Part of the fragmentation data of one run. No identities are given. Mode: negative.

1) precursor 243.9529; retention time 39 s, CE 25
99.9238 (20%) 100.9324 (43%) 115.9194 (100%)
158.9745 (62%) 183.8553 (14%) 185.8638 (24%)
185.9103 (11%) 199.8504 (25%) 200.8501 (75%)
201.8649 (7%) 203.8747 (9%) 215.8459 (33%)
217.9004 (18%) 225.7982 (21%)

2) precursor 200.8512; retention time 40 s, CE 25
99.9244 (100%)

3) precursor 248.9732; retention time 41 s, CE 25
248.9195 (1%) 248.9315 (1%) 248.9732 (100%)
249.0159 (1%) 249.0267 (1%)

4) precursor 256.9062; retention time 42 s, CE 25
97.9302 (9%) 99.9245 (8%) 116.9272 (7%)
198.8326 (5%) 198.8639 (100%) 213.8189 (12%)

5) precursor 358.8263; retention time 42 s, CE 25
199.8506 (100%)

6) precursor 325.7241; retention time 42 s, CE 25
197.8563 (9%) 199.8506 (100%) 325.7239 (5%)

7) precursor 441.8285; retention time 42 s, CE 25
197.8561 (100%) 199.8508 (39%) 243.7884 (7%)
323.7290 (22%) 326.1795 (8%) 338.8504 (7%)

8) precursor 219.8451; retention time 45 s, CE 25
124.8930 (2%) 129.8659 (2%) 160.8413 (27%)
161.8563 (1%) 175.9410 (1%) 201.8345 (1%)
215.8448 (1%) 219.8451 (100%)

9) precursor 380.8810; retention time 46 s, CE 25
112.9842 (9%) 134.8936 (100%)

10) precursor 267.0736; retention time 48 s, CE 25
135.0302 (65%) 267.0735 (100%)

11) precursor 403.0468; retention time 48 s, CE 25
112.9839 (4%) 115.9193 (5%) 135.0307 (5%)
158.9745 (6%) 194.0434 (4%) 267.0736 (100%)
289.0557 (5%) 335.0601 (17%)

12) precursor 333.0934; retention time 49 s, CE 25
89.0230 (100%) 112.9844 (77%) 171.0585 (3%)
180.9725 (4%) 192.0482 (54%) 200.0554 (5%)
200.9893 (9%) 221.0918 (4%) 243.0623 (28%)
255.1134 (6%) 265.0459 (5%)

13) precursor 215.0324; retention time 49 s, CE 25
89.0231 (100%) 101.0228 (25%) 113.0233 (24%)
114.0227 (44%) 115.0191 (28%) 145.0612 (34%)
146.9820 (56%) 147.0481 (59%) 147.0653 (98%)
148.0426 (51%) 153.1272 (30%) 154.9466 (96%)
197.1179 (26%) 215.0336 (76%)

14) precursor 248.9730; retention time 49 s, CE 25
112.9844 (45%) 154.9728 (3%) 248.9732 (100%)

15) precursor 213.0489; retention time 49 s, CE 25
127.0502 (8%) 145.0609 (100%)

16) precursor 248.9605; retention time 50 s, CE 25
112.9844 (100%) 154.9727 (3%)

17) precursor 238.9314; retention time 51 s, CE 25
99.9245 (40%) 102.9555 (100%) 112.9841 (7%)
127.0752 (5%) 167.1423 (3%) 171.0648 (10%)
195.1384 (25%) 199.8509 (6%)

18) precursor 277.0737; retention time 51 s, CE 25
89.0225 (3%) 113.0226 (2%) 115.0196 (6%)
129.1022 (2%) 130.0317 (4%) 130.0856 (1%)
146.0813 (20%) 147.0581 (2%) 157.0304 (13%)
187.0412 (32%) 209.0791 (2%) 217.0521 (14%)
217.1191 (10%) 277.0738 (100%)

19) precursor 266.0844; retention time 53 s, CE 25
112.9849 (9%) 115.0196 (100%) 116.9272 (13%)
266.0842 (97%)

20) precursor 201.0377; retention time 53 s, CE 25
89.0230 (100%) 99.9245 (18%) 100.9244 (6%)
115.9192 (4%) 139.0757 (3%) 139.1117 (14%)
143.1071 (4%) 183.1022 (4%) 201.0377 (9%)

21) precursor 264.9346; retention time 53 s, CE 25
96.9584 (6%) 112.9843 (100%) 114.0233 (10%)
141.9294 (4%) 181.0690 (4%) 220.9798 (4%)
221.0941 (7%)

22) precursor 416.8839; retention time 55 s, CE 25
97.4799 (24%) 108.7168 (18%) 112.9844 (100%)
146.4735 (18%) 149.2958 (17%) 174.8573 (18%)
214.6167 (20%) 218.7723 (19%)

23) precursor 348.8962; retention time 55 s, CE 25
97.4790 (17%) 112.9844 (100%) 115.9188 (10%)
124.1599 (11%) 179.7614 (10%)

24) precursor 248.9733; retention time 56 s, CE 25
112.9843 (1%) 248.9731 (100%)

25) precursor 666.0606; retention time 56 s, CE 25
205.8371 (1%) 404.0938 (1%) 604.1800 (1%)
666.0601 (100%)

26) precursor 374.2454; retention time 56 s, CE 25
93.5609 (2%) 374.2450 (100%)

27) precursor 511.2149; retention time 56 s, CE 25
98.9373 (5%) 113.9248 (21%) 114.9326 (7%)
115.9193 (7%) 165.8209 (3%) 172.0730 (3%)
235.8403 (3%) 358.1919 (3%) 511.2148 (100%)

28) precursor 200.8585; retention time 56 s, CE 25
75.0067 (3%) 89.0231 (8%) 97.0282 (2%)
99.9245 (21%) 115.9192 (3%) 116.9270 (2%)
139.1118 (8%) 143.1070 (1%) 157.0871 (2%)
157.1228 (2%) 183.0665 (2%) 183.1028 (5%)
200.8588 (100%)

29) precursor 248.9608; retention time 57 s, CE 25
112.9844 (100%)

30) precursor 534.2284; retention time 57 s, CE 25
87.0895 (14%) 100.9318 (33%) 115.9193 (100%)
158.9635 (14%) 158.9743 (75%) 174.1853 (14%)
247.8915 (13%) 276.2884 (14%) 409.8960 (12%)
467.9896 (12%)

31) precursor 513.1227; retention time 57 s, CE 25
100.9323 (24%) 115.9194 (100%) 116.9273 (27%)
196.9542 (4%) 361.0390 (3%) 513.1222 (14%)

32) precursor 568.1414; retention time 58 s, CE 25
99.9244 (100%) 112.0777 (4%) 169.0465 (4%)
224.1983 (4%) 262.7689 (4%) 397.9352 (4%)
498.1358 (71%)

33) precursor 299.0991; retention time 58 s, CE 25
83.0484 (6%) 115.9193 (6%) 116.9275 (5%)
196.9940 (31%) 204.2594 (5%) 239.0409 (100%)
257.0520 (20%) 299.0990 (17%)

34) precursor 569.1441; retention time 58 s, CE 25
99.9245 (84%) 100.9240 (53%) 112.9843 (100%)
137.1684 (16%) 180.9722 (19%) 248.9594 (22%)
403.7018 (17%) 499.1361 (80%)

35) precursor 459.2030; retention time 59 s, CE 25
102.9554 (89%) 158.9738 (71%) 206.8976 (75%)
282.3358 (73%) 290.8600 (100%) 387.7463 (87%)

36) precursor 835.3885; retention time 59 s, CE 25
85.0276 (2%) 133.0648 (3%) 179.0967 (1%)
247.1879 (1%) 284.1896 (1%) 439.1932 (9%)
715.5286 (2%) 835.3876 (100%)

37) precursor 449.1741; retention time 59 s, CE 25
97.4752 (85%) 97.4811 (100%) 112.9842 (87%)
119.5835 (44%)

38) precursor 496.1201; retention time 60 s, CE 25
75.1007 (3%) 99.9239 (6%) 115.9191 (5%)
116.9269 (7%) 177.2124 (4%) 299.9362 (3%)
457.2530 (4%) 496.1198 (100%)

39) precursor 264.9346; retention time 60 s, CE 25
96.9588 (100%) 112.9844 (34%)

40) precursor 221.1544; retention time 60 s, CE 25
207.1385 (1%) 221.1543 (100%)

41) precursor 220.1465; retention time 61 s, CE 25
219.8495 (1%) 220.0354 (1%) 220.0616 (1%)
220.1007 (3%) 220.1466 (100%) 220.1780 (1%)

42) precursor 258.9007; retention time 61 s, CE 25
99.9244 (19%) 200.8584 (100%)

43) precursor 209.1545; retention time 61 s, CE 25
115.0702 (6%) 209.1542 (100%)

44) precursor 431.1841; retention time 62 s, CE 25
78.4349 (43%) 80.1289 (50%) 97.4758 (66%)
97.4812 (49%) 104.4590 (47%) 104.5168 (42%)
123.8040 (46%) 158.9746 (100%) 226.9611 (51%)
342.1180 (52%)

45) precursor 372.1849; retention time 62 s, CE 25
100.9326 (36%) 115.9194 (100%) 116.9272 (16%)
168.0273 (6%) 236.0157 (17%) 324.3292 (8%)
372.1855 (10%)

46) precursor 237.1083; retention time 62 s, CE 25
97.9294 (6%) 99.9237 (6%) 169.0298 (4%)
193.0867 (3%) 193.1191 (8%) 219.0983 (4%)
237.1088 (100%)

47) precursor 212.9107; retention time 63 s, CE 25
97.8940 (4%) 118.9230 (100%) 127.0502 (6%)
145.0609 (96%) 158.8073 (6%) 169.1228 (8%)
195.1023 (5%) 212.9104 (89%)

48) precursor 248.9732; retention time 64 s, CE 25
112.9843 (1%) 248.9732 (100%)

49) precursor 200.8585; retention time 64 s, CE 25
99.9245 (20%) 115.9194 (1%) 139.1120 (1%)
200.8586 (100%)

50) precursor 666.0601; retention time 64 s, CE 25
245.7308 (1%) 349.8624 (1%) 659.9385 (1%)
666.0603 (100%)

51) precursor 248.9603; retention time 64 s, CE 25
112.9845 (100%)

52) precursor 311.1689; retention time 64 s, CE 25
75.9310 (3%) 100.9319 (3%) 115.9193 (9%)
158.9750 (8%) 174.9558 (13%) 311.1691 (100%)

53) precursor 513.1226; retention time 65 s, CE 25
99.9240 (4%) 100.9323 (31%) 115.9195 (100%)
116.9273 (31%) 513.1235 (15%)

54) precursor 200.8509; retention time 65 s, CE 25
99.9244 (100%)

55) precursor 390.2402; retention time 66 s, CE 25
96.0832 (6%) 114.9730 (6%) 182.0988 (5%)
192.8520 (6%) 240.7479 (7%) 390.2398 (100%)

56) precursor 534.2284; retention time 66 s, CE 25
75.9868 (99%) 90.9761 (100%) 298.1064 (94%)
404.8365 (88%) 450.7137 (88%)

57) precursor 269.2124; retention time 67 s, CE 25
79.1498 (11%) 83.6449 (8%) 134.2813 (9%)
269.2115 (100%)

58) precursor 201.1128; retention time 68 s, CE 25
99.9244 (100%) 100.9245 (5%) 115.9199 (4%)
139.1124 (3%) 201.1128 (9%)

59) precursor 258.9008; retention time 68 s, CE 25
99.9245 (18%) 200.8584 (100%)

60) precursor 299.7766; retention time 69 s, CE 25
118.0254 (6%) 157.9763 (6%) 199.8502 (49%)
299.7767 (100%)

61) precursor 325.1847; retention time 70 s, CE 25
139.9550 (4%) 199.8512 (5%) 325.1843 (100%)

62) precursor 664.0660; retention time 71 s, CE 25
124.0944 (23%) 128.0926 (24%) 168.0091 (30%)
231.9254 (25%) 249.8667 (29%) 270.7781 (26%)
279.2923 (26%) 289.2625 (25%) 395.3265 (26%)
543.6035 (29%) 664.0630 (100%)

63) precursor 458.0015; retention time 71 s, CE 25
291.9967 (47%) 369.0134 (100%) 413.0037 (100%)
452.7291 (55%)

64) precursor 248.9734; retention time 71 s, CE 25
248.9195 (1%) 248.9731 (100%) 249.0158 (1%)
249.0268 (1%)

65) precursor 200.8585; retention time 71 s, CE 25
99.9244 (20%) 139.1122 (1%) 200.8587 (100%)

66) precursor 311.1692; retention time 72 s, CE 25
81.9080 (4%) 96.8897 (4%) 149.0972 (4%)
158.9761 (4%) 174.9557 (16%) 209.2434 (4%)
288.0366 (4%) 301.0032 (4%) 311.1690 (100%)

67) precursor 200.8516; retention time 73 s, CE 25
99.9244 (100%)

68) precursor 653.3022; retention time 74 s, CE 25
78.9570 (8%) 92.0330 (8%) 95.8782 (7%)
285.1272 (7%) 653.3030 (100%)

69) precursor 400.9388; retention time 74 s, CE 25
88.0809 (30%) 100.9324 (41%) 115.9192 (100%)
144.9228 (57%) 189.0042 (39%) 229.1857 (34%)
269.2523 (31%)

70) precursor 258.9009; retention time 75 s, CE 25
99.9245 (19%) 200.8584 (100%)

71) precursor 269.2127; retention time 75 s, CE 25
116.9976 (7%) 200.8802 (7%) 201.0737 (6%)
222.8409 (8%) 269.2123 (100%)

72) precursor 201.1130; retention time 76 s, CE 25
99.9244 (100%) 100.9246 (5%) 139.1121 (3%)
201.1129 (13%)

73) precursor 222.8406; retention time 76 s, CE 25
99.9244 (17%) 199.8505 (34%) 222.8405 (100%)

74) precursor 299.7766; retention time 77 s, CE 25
199.8510 (48%) 214.8030 (6%) 223.8419 (6%)
299.7766 (100%)

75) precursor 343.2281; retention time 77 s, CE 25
90.0848 (17%) 100.9314 (26%) 115.9194 (100%)
140.8241 (20%) 144.8208 (17%) 158.9744 (31%)
206.8952 (23%) 222.8427 (20%) 224.8394 (80%)
225.7974 (25%) 289.3249 (19%) 315.2516 (19%)

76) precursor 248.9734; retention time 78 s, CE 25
248.9197 (1%) 248.9731 (100%) 249.0158 (1%)
249.0269 (1%)

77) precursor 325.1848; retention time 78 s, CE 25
77.8914 (2%) 203.0520 (2%) 325.1843 (100%)

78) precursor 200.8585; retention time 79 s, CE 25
99.9244 (21%) 200.8586 (100%)

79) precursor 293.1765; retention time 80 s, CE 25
221.1545 (40%) 236.1047 (53%) 293.1792 (100%)

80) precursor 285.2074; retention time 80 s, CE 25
84.2188 (23%) 85.6450 (24%) 97.4786 (40%)
97.9297 (25%) 105.1869 (26%) 140.2151 (28%)
245.6059 (32%) 285.2082 (100%)

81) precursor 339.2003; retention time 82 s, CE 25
88.8893 (3%) 113.9246 (8%) 115.9194 (6%)
156.9798 (4%) 158.9744 (7%) 220.8466 (18%)
288.0486 (3%) 339.1997 (100%)

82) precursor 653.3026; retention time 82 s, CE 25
78.9574 (11%) 227.1171 (9%) 285.1245 (8%)
343.4162 (7%) 373.3284 (9%) 653.2985 (100%)

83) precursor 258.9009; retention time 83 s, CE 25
99.9245 (19%) 200.8584 (100%)

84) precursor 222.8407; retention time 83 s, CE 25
99.9243 (17%) 155.8607 (2%) 162.8928 (2%)
174.9911 (1%) 199.8506 (41%) 222.8405 (100%)

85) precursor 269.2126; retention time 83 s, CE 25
84.5549 (8%) 91.5185 (8%) 97.4786 (10%)
145.5742 (7%) 208.4279 (8%) 222.5712 (8%)
269.2119 (100%)

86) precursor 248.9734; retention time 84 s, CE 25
248.9193 (1%) 248.9732 (100%) 249.0157 (1%)
249.0265 (1%)

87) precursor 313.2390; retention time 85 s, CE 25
75.0066 (63%) 75.1069 (14%) 100.9317 (15%)
110.9330 (15%) 115.9193 (100%) 144.9225 (62%)
160.1726 (12%) 171.2181 (13%) 233.2816 (15%)
313.2385 (44%)

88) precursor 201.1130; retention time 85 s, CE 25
99.9244 (100%) 100.9245 (6%) 139.1122 (4%)
201.1127 (12%)

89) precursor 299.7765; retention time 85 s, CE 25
93.3046 (14%) 97.4767 (40%) 97.4826 (16%)
137.6473 (12%) 199.8511 (41%) 299.7767 (100%)

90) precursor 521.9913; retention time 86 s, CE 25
145.1447 (20%) 152.9949 (100%) 254.9366 (63%)
435.2513 (41%) 446.8159 (19%)

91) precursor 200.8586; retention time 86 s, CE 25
99.9244 (21%) 139.1121 (1%) 200.8587 (100%)

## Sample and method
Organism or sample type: Homo sapiens
Instrument: Thermo Q Exactive Orbitrap
Study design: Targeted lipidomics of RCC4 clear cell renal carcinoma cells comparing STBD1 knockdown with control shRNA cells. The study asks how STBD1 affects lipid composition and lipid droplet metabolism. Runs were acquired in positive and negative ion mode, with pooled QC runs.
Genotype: STBD1 knockdown (shSTBD1)
Medium: DMEM with 10% fetal bovine serum
Method: negative ion mode
Strain: RCC4
Extract: methanol-chloroform lipid extraction
Material: renal cancer cells
Project: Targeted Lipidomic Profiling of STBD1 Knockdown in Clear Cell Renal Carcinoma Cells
